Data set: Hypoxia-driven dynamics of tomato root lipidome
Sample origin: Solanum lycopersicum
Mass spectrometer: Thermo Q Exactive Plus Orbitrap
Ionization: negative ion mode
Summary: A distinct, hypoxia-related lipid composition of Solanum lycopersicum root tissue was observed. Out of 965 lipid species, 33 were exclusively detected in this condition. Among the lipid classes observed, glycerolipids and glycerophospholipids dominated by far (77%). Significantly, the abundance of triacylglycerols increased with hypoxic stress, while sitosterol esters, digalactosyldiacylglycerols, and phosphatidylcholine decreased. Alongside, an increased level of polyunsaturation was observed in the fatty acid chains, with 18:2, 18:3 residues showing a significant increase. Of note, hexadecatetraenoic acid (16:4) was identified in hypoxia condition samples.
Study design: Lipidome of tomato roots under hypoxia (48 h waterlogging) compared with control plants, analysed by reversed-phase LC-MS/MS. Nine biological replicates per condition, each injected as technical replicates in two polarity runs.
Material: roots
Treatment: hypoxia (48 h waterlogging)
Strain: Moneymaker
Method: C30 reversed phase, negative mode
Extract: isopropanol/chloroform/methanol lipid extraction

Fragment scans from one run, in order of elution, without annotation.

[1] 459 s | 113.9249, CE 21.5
strong (>30%): 68.994 113.925
medium (5-30%): 69.998 97.930
weak (<5%): 52.916

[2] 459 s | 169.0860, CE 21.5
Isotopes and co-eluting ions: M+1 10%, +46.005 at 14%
strong (>30%): 125.096 169.086
medium (5-30%): 71.049 73.893 89.113 102.976 125.060 158.014

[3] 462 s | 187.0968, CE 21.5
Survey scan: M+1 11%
strong (>30%): 70.046 125.096 187.097
medium (5-30%): 98.938 99.924 113.925 142.897 142.928 143.898 158.892 159.893

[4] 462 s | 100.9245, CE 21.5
strong (>30%): 100.925
weak (<5%): 57.900 71.042 71.047 83.929

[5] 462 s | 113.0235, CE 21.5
strong (>30%): 68.994

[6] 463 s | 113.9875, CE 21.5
strong (>30%): 68.994 69.998 97.930
medium (5-30%): 70.916 70.920 113.988
weak (<5%): 51.970 77.111

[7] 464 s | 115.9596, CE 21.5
strong (>30%): 99.924
medium (5-30%): 71.014 115.959

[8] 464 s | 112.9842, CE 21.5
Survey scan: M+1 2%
strong (>30%): 68.994
medium (5-30%): 69.047 112.984

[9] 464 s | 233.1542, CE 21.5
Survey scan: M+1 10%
strong (>30%): 233.154
medium (5-30%): 97.265
weak (<5%): 58.766 67.123 69.744 83.049 195.758 219.297 220.657 225.902

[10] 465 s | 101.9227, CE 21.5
strong (>30%): 99.924 101.923

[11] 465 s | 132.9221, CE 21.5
strong (>30%): 115.919
medium (5-30%): 100.932 132.922
weak (<5%): 116.920

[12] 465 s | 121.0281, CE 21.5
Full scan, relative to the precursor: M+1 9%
strong (>30%): 121.028
medium (5-30%): 70.049 70.053
weak (<5%): 98.034
